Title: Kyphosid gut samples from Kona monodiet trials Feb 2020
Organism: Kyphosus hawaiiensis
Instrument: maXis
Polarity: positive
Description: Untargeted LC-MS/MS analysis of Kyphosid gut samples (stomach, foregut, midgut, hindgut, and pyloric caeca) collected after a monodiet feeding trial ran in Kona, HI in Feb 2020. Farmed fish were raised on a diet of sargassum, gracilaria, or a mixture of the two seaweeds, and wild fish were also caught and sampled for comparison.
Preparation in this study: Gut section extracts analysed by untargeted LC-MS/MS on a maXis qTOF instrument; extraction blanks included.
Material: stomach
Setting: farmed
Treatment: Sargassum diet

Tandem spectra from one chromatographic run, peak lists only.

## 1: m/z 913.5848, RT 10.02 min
Peak: 913.585, Intensity: 999 / Peak: 657.339, Intensity: 71 / Peak: 659.355, Intensity: 42 / Peak: 658.350, Intensity: 32 / Peak: 216.918, Intensity: 23 / Peak: 410.853, Intensity: 17 / Peak: 200.952, Intensity: 13

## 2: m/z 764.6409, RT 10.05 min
Peak: 764.640, Intensity: 999 / Peak: 762.624, Intensity: 421 / Peak: 761.616, Intensity: 164 / Peak: 658.545, Intensity: 155 / Peak: 659.551, Intensity: 58 / Peak: 474.389, Intensity: 34 / Peak: 226.951, Intensity: 33 / Peak: 657.553, Intensity: 31 / Peak: 158.963, Intensity: 27 / Peak: 660.550, Intensity: 25 / Peak: 475.384, Intensity: 18 / Peak: 175.036, Intensity: 14 / Peak: 82.948, Intensity: 14

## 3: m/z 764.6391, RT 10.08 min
Peak: 764.639, Intensity: 999 / Peak: 762.622, Intensity: 340 / Peak: 658.546, Intensity: 170 / Peak: 761.611, Intensity: 147 / Peak: 659.549, Intensity: 44 / Peak: 226.950, Intensity: 38 / Peak: 657.553, Intensity: 32 / Peak: 158.966, Intensity: 27 / Peak: 760.612, Intensity: 22 / Peak: 216.924, Intensity: 19 / Peak: 342.774, Intensity: 19 / Peak: 474.379, Intensity: 19 / Peak: 702.537, Intensity: 18 / Peak: 456.370, Intensity: 17 / Peak: 90.978, Intensity: 17 / Peak: 762.564, Intensity: 14 / Peak: 761.517, Intensity: 13 / Peak: 184.886, Intensity: 12

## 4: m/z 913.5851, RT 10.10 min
Peak: 913.588, Intensity: 999 / Peak: 226.949, Intensity: 47 / Peak: 774.519, Intensity: 46 / Peak: 657.347, Intensity: 43 / Peak: 216.921, Intensity: 38 / Peak: 243.943, Intensity: 26

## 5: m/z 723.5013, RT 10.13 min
Peak: 723.503, Intensity: 999 / Peak: 495.293, Intensity: 151 / Peak: 469.279, Intensity: 72 / Peak: 216.922, Intensity: 41 / Peak: 496.297, Intensity: 40 / Peak: 158.964, Intensity: 25 / Peak: 226.954, Intensity: 25 / Peak: 470.288, Intensity: 19 / Peak: 311.258, Intensity: 19 / Peak: 237.225, Intensity: 16 / Peak: 184.888, Intensity: 15 / Peak: 685.427, Intensity: 12 / Peak: 219.206, Intensity: 12

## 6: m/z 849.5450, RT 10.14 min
Peak: 849.548, Intensity: 999 / Peak: 545.309, Intensity: 198 / Peak: 723.502, Intensity: 50 / Peak: 546.308, Intensity: 40 / Peak: 352.896, Intensity: 33 / Peak: 226.950, Intensity: 32 / Peak: 547.316, Intensity: 30 / Peak: 218.921, Intensity: 26 / Peak: 216.916, Intensity: 25

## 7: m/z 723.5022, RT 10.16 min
Peak: 723.501, Intensity: 999 / Peak: 495.294, Intensity: 134 / Peak: 469.275, Intensity: 94 / Peak: 226.952, Intensity: 75 / Peak: 496.294, Intensity: 64 / Peak: 216.921, Intensity: 56 / Peak: 90.977, Intensity: 48 / Peak: 158.963, Intensity: 31 / Peak: 206.898, Intensity: 30 / Peak: 284.816, Intensity: 28

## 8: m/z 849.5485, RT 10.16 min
Peak: 849.549, Intensity: 999 / Peak: 545.309, Intensity: 202 / Peak: 546.310, Intensity: 58 / Peak: 361.269, Intensity: 13 / Peak: 216.922, Intensity: 13 / Peak: 547.317, Intensity: 10 / Peak: 226.952, Intensity: 10 / Peak: 243.081, Intensity: 10 / Peak: 352.806, Intensity: 8 / Peak: 523.330, Intensity: 8

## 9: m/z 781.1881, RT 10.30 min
Peak: 781.188, Intensity: 999 / Peak: 777.541, Intensity: 71 / Peak: 216.923, Intensity: 63 / Peak: 80.950, Intensity: 47 / Peak: 226.956, Intensity: 42 / Peak: 778.546, Intensity: 39 / Peak: 352.896, Intensity: 34 / Peak: 356.074, Intensity: 32 / Peak: 355.072, Intensity: 28 / Peak: 683.566, Intensity: 26 / Peak: 158.963, Intensity: 25 / Peak: 299.061, Intensity: 24 / Peak: 679.530, Intensity: 21 / Peak: 218.919, Intensity: 20 / Peak: 681.545, Intensity: 18

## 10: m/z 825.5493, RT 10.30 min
Peak: 825.549, Intensity: 999 / Peak: 521.313, Intensity: 162 / Peak: 216.924, Intensity: 126 / Peak: 226.950, Intensity: 102 / Peak: 657.540, Intensity: 60 / Peak: 545.305, Intensity: 55 / Peak: 523.337, Intensity: 46 / Peak: 158.966, Intensity: 44 / Peak: 218.921, Intensity: 37

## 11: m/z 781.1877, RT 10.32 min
Peak: 781.186, Intensity: 999 / Peak: 216.921, Intensity: 77 / Peak: 226.952, Intensity: 46 / Peak: 299.059, Intensity: 30 / Peak: 218.920, Intensity: 28 / Peak: 355.067, Intensity: 25 / Peak: 342.777, Intensity: 23 / Peak: 777.537, Intensity: 22 / Peak: 158.962, Intensity: 21 / Peak: 352.798, Intensity: 20 / Peak: 778.552, Intensity: 20 / Peak: 356.074, Intensity: 20 / Peak: 357.066, Intensity: 19 / Peak: 359.028, Intensity: 19 / Peak: 208.891, Intensity: 19 / Peak: 196.864, Intensity: 17 / Peak: 683.555, Intensity: 17 / Peak: 285.008, Intensity: 16

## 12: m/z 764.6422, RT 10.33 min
Peak: 764.642, Intensity: 999 / Peak: 762.621, Intensity: 198 / Peak: 658.545, Intensity: 126 / Peak: 761.608, Intensity: 122 / Peak: 158.963, Intensity: 68 / Peak: 226.952, Intensity: 44 / Peak: 762.534, Intensity: 30 / Peak: 659.552, Intensity: 29 / Peak: 216.921, Intensity: 27 / Peak: 184.888, Intensity: 25 / Peak: 660.559, Intensity: 25 / Peak: 657.544, Intensity: 23 / Peak: 474.376, Intensity: 20 / Peak: 175.036, Intensity: 19

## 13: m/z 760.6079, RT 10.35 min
Peak: 657.541, Intensity: 999 / Peak: 760.611, Intensity: 999 / Peak: 658.545, Intensity: 417 / Peak: 216.920, Intensity: 390 / Peak: 226.953, Intensity: 286 / Peak: 158.963, Intensity: 184 / Peak: 218.918, Intensity: 131 / Peak: 659.546, Intensity: 113 / Peak: 208.891, Intensity: 102 / Peak: 655.532, Intensity: 97 / Peak: 90.976, Intensity: 90 / Peak: 701.537, Intensity: 82

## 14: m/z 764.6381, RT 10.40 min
Peak: 764.638, Intensity: 999 / Peak: 762.621, Intensity: 170 / Peak: 226.951, Intensity: 159 / Peak: 761.608, Intensity: 157 / Peak: 658.545, Intensity: 118 / Peak: 216.923, Intensity: 90 / Peak: 158.963, Intensity: 86 / Peak: 218.919, Intensity: 43 / Peak: 90.979, Intensity: 35 / Peak: 659.550, Intensity: 33 / Peak: 208.890, Intensity: 32 / Peak: 657.547, Intensity: 26

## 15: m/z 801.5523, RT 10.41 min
Peak: 801.547, Intensity: 999 / Peak: 226.952, Intensity: 154 / Peak: 521.309, Intensity: 132 / Peak: 158.964, Intensity: 75 / Peak: 522.308, Intensity: 67 / Peak: 216.924, Intensity: 63 / Peak: 523.313, Intensity: 39 / Peak: 495.298, Intensity: 32

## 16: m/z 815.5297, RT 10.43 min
Peak: 815.526, Intensity: 999 / Peak: 559.286, Intensity: 142 / Peak: 511.289, Intensity: 103 / Peak: 216.923, Intensity: 81 / Peak: 812.638, Intensity: 58 / Peak: 560.297, Intensity: 55 / Peak: 226.951, Intensity: 45 / Peak: 639.501, Intensity: 45 / Peak: 813.640, Intensity: 42 / Peak: 158.964, Intensity: 42 / Peak: 218.922, Intensity: 29 / Peak: 657.542, Intensity: 27 / Peak: 512.287, Intensity: 24 / Peak: 184.074, Intensity: 21 / Peak: 483.289, Intensity: 19 / Peak: 184.887, Intensity: 16 / Peak: 531.297, Intensity: 16

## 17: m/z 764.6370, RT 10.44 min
Peak: 764.637, Intensity: 999 / Peak: 762.622, Intensity: 239 / Peak: 658.547, Intensity: 187 / Peak: 226.950, Intensity: 170 / Peak: 761.613, Intensity: 122 / Peak: 216.921, Intensity: 74 / Peak: 184.887, Intensity: 54 / Peak: 158.965, Intensity: 46 / Peak: 657.536, Intensity: 46 / Peak: 198.862, Intensity: 43 / Peak: 659.547, Intensity: 38 / Peak: 760.612, Intensity: 34 / Peak: 474.385, Intensity: 32

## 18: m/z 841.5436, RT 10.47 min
Peak: 841.543, Intensity: 999 / Peak: 559.289, Intensity: 121 / Peak: 537.301, Intensity: 62 / Peak: 775.533, Intensity: 58 / Peak: 665.516, Intensity: 39 / Peak: 838.515, Intensity: 36 / Peak: 560.296, Intensity: 35 / Peak: 776.530, Intensity: 32 / Peak: 538.312, Intensity: 31 / Peak: 216.921, Intensity: 21 / Peak: 839.529, Intensity: 18 / Peak: 226.950, Intensity: 17 / Peak: 531.292, Intensity: 13 / Peak: 200.952, Intensity: 11 / Peak: 539.304, Intensity: 10

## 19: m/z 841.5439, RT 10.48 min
Peak: 841.543, Intensity: 999 / Peak: 559.290, Intensity: 111 / Peak: 537.305, Intensity: 85 / Peak: 665.512, Intensity: 47 / Peak: 226.952, Intensity: 39 / Peak: 838.519, Intensity: 35 / Peak: 538.309, Intensity: 35 / Peak: 560.291, Intensity: 32 / Peak: 775.532, Intensity: 30 / Peak: 216.923, Intensity: 22 / Peak: 666.513, Intensity: 20 / Peak: 158.965, Intensity: 15 / Peak: 837.508, Intensity: 15 / Peak: 582.277, Intensity: 14 / Peak: 531.287, Intensity: 12 / Peak: 839.521, Intensity: 12 / Peak: 509.308, Intensity: 11 / Peak: 776.539, Intensity: 11 / Peak: 339.290, Intensity: 11 / Peak: 206.889, Intensity: 9 / Peak: 200.950, Intensity: 9 / Peak: 352.802, Intensity: 9

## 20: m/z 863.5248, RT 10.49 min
Peak: 863.525, Intensity: 999 / Peak: 559.282, Intensity: 128 / Peak: 226.952, Intensity: 113 / Peak: 581.267, Intensity: 102 / Peak: 216.924, Intensity: 96 / Peak: 582.272, Intensity: 58 / Peak: 560.286, Intensity: 34 / Peak: 802.546, Intensity: 33 / Peak: 352.900, Intensity: 31 / Peak: 218.918, Intensity: 27

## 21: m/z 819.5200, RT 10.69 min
Peak: 751.532, Intensity: 999 / Peak: 752.536, Intensity: 406 / Peak: 226.952, Intensity: 231 / Peak: 216.922, Intensity: 191 / Peak: 753.537, Intensity: 184 / Peak: 158.963, Intensity: 69 / Peak: 816.662, Intensity: 57 / Peak: 90.976, Intensity: 52 / Peak: 496.292, Intensity: 48 / Peak: 352.896, Intensity: 47 / Peak: 817.590, Intensity: 45 / Peak: 420.884, Intensity: 44 / Peak: 80.950, Intensity: 41 / Peak: 422.877, Intensity: 38

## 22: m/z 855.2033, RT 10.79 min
Peak: 855.206, Intensity: 999 / Peak: 226.954, Intensity: 164 / Peak: 216.925, Intensity: 149 / Peak: 355.067, Intensity: 130 / Peak: 357.071, Intensity: 57 / Peak: 299.066, Intensity: 54 / Peak: 158.966, Intensity: 43 / Peak: 218.917, Intensity: 43 / Peak: 285.012, Intensity: 41 / Peak: 352.893, Intensity: 41 / Peak: 431.082, Intensity: 37 / Peak: 356.061, Intensity: 36 / Peak: 359.071, Intensity: 36

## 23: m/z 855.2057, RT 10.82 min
Peak: 855.204, Intensity: 999 / Peak: 226.952, Intensity: 236 / Peak: 216.923, Intensity: 230 / Peak: 352.897, Intensity: 109 / Peak: 355.069, Intensity: 103 / Peak: 158.966, Intensity: 69 / Peak: 356.063, Intensity: 60 / Peak: 218.919, Intensity: 56 / Peak: 420.889, Intensity: 52 / Peak: 373.101, Intensity: 47 / Peak: 299.064, Intensity: 47 / Peak: 372.100, Intensity: 46 / Peak: 359.030, Intensity: 44 / Peak: 357.073, Intensity: 42 / Peak: 361.027, Intensity: 41 / Peak: 294.940, Intensity: 39 / Peak: 371.094, Intensity: 39

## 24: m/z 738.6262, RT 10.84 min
Peak: 738.625, Intensity: 999 / Peak: 226.951, Intensity: 193 / Peak: 736.615, Intensity: 127 / Peak: 216.922, Intensity: 97 / Peak: 691.514, Intensity: 68 / Peak: 158.965, Intensity: 41 / Peak: 673.512, Intensity: 37 / Peak: 200.952, Intensity: 36 / Peak: 90.977, Intensity: 30 / Peak: 243.940, Intensity: 28 / Peak: 420.889, Intensity: 28

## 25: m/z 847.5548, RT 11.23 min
Peak: 779.563, Intensity: 999 / Peak: 780.569, Intensity: 452 / Peak: 781.570, Intensity: 124 / Peak: 523.326, Intensity: 52 / Peak: 226.951, Intensity: 44 / Peak: 524.333, Intensity: 31 / Peak: 497.303, Intensity: 31 / Peak: 158.963, Intensity: 21

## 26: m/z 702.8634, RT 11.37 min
Peak: 226.951, Intensity: 999 / Peak: 158.964, Intensity: 278 / Peak: 362.928, Intensity: 144 / Peak: 90.976, Intensity: 126 / Peak: 294.939, Intensity: 72 / Peak: 227.953, Intensity: 70 / Peak: 430.919, Intensity: 54 / Peak: 200.952, Intensity: 40 / Peak: 162.049, Intensity: 35 / Peak: 216.920, Intensity: 34 / Peak: 159.963, Intensity: 32

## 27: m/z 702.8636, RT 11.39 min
Peak: 226.952, Intensity: 999 / Peak: 158.964, Intensity: 257 / Peak: 362.922, Intensity: 145 / Peak: 294.944, Intensity: 41 / Peak: 90.978, Intensity: 38 / Peak: 430.911, Intensity: 38 / Peak: 227.953, Intensity: 32 / Peak: 216.923, Intensity: 31

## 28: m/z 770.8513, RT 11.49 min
Peak: 226.952, Intensity: 999 / Peak: 362.926, Intensity: 316 / Peak: 158.963, Intensity: 264 / Peak: 294.940, Intensity: 175 / Peak: 767.658, Intensity: 152 / Peak: 430.917, Intensity: 92 / Peak: 498.897, Intensity: 70 / Peak: 90.979, Intensity: 55 / Peak: 363.935, Intensity: 50 / Peak: 218.919, Intensity: 43 / Peak: 298.025, Intensity: 42 / Peak: 176.063, Intensity: 41 / Peak: 431.918, Intensity: 38 / Peak: 768.664, Intensity: 38 / Peak: 300.975, Intensity: 37 / Peak: 336.923, Intensity: 36

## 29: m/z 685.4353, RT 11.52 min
Peak: 685.435, Intensity: 999 / Peak: 226.951, Intensity: 22 / Peak: 158.963, Intensity: 13 / Peak: 216.924, Intensity: 10

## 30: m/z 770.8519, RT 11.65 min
Peak: 226.951, Intensity: 999 / Peak: 362.927, Intensity: 219 / Peak: 158.964, Intensity: 149 / Peak: 430.915, Intensity: 107 / Peak: 294.937, Intensity: 60 / Peak: 227.953, Intensity: 37 / Peak: 90.976, Intensity: 32 / Peak: 181.083, Intensity: 29 / Peak: 200.954, Intensity: 27 / Peak: 162.050, Intensity: 23

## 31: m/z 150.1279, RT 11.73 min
Peak: 107.074, Intensity: 999 / Peak: 96.081, Intensity: 751 / Peak: 150.130, Intensity: 737 / Peak: 111.091, Intensity: 514 / Peak: 135.105, Intensity: 503 / Peak: 122.098, Intensity: 456 / Peak: 98.085, Intensity: 449 / Peak: 106.068, Intensity: 305 / Peak: 125.107, Intensity: 295

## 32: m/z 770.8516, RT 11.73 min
Peak: 226.951, Intensity: 999 / Peak: 362.926, Intensity: 301 / Peak: 158.964, Intensity: 143 / Peak: 430.914, Intensity: 122 / Peak: 767.655, Intensity: 63 / Peak: 294.939, Intensity: 59 / Peak: 90.977, Intensity: 51 / Peak: 162.047, Intensity: 37 / Peak: 298.025, Intensity: 35 / Peak: 227.955, Intensity: 32

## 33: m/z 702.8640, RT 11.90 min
Peak: 226.951, Intensity: 999 / Peak: 158.964, Intensity: 221 / Peak: 362.927, Intensity: 108 / Peak: 90.977, Intensity: 79 / Peak: 430.913, Intensity: 61 / Peak: 294.941, Intensity: 59 / Peak: 227.957, Intensity: 51 / Peak: 200.955, Intensity: 21 / Peak: 162.049, Intensity: 21

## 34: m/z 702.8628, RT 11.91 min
Peak: 226.952, Intensity: 999 / Peak: 158.964, Intensity: 246 / Peak: 362.927, Intensity: 128 / Peak: 90.978, Intensity: 88 / Peak: 227.956, Intensity: 67 / Peak: 294.937, Intensity: 65 / Peak: 430.917, Intensity: 58 / Peak: 298.020, Intensity: 21 / Peak: 162.049, Intensity: 21

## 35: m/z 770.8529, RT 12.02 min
Peak: 226.952, Intensity: 999 / Peak: 362.926, Intensity: 207 / Peak: 158.964, Intensity: 173 / Peak: 430.913, Intensity: 134 / Peak: 294.940, Intensity: 86 / Peak: 90.978, Intensity: 45 / Peak: 227.955, Intensity: 37 / Peak: 431.910, Intensity: 34 / Peak: 767.654, Intensity: 32 / Peak: 200.954, Intensity: 30 / Peak: 162.052, Intensity: 29 / Peak: 195.104, Intensity: 25 / Peak: 296.007, Intensity: 23

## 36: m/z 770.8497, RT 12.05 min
Peak: 226.952, Intensity: 999 / Peak: 362.927, Intensity: 210 / Peak: 430.913, Intensity: 148 / Peak: 158.966, Intensity: 118 / Peak: 227.954, Intensity: 72 / Peak: 90.979, Intensity: 64 / Peak: 294.937, Intensity: 58 / Peak: 363.935, Intensity: 31 / Peak: 228.952, Intensity: 28 / Peak: 216.922, Intensity: 21

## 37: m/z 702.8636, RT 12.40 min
Peak: 226.951, Intensity: 999 / Peak: 158.965, Intensity: 220 / Peak: 362.926, Intensity: 126 / Peak: 430.915, Intensity: 69 / Peak: 90.978, Intensity: 60 / Peak: 294.939, Intensity: 49 / Peak: 227.956, Intensity: 32

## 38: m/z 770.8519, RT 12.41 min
Peak: 226.952, Intensity: 999 / Peak: 362.927, Intensity: 282 / Peak: 158.964, Intensity: 200 / Peak: 430.914, Intensity: 187 / Peak: 294.939, Intensity: 67 / Peak: 90.978, Intensity: 51 / Peak: 227.955, Intensity: 37 / Peak: 498.900, Intensity: 36 / Peak: 363.933, Intensity: 20

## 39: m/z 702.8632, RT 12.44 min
Peak: 226.951, Intensity: 999 / Peak: 158.964, Intensity: 292 / Peak: 362.927, Intensity: 166 / Peak: 90.978, Intensity: 75 / Peak: 227.955, Intensity: 43 / Peak: 294.938, Intensity: 39 / Peak: 430.914, Intensity: 39 / Peak: 228.955, Intensity: 21
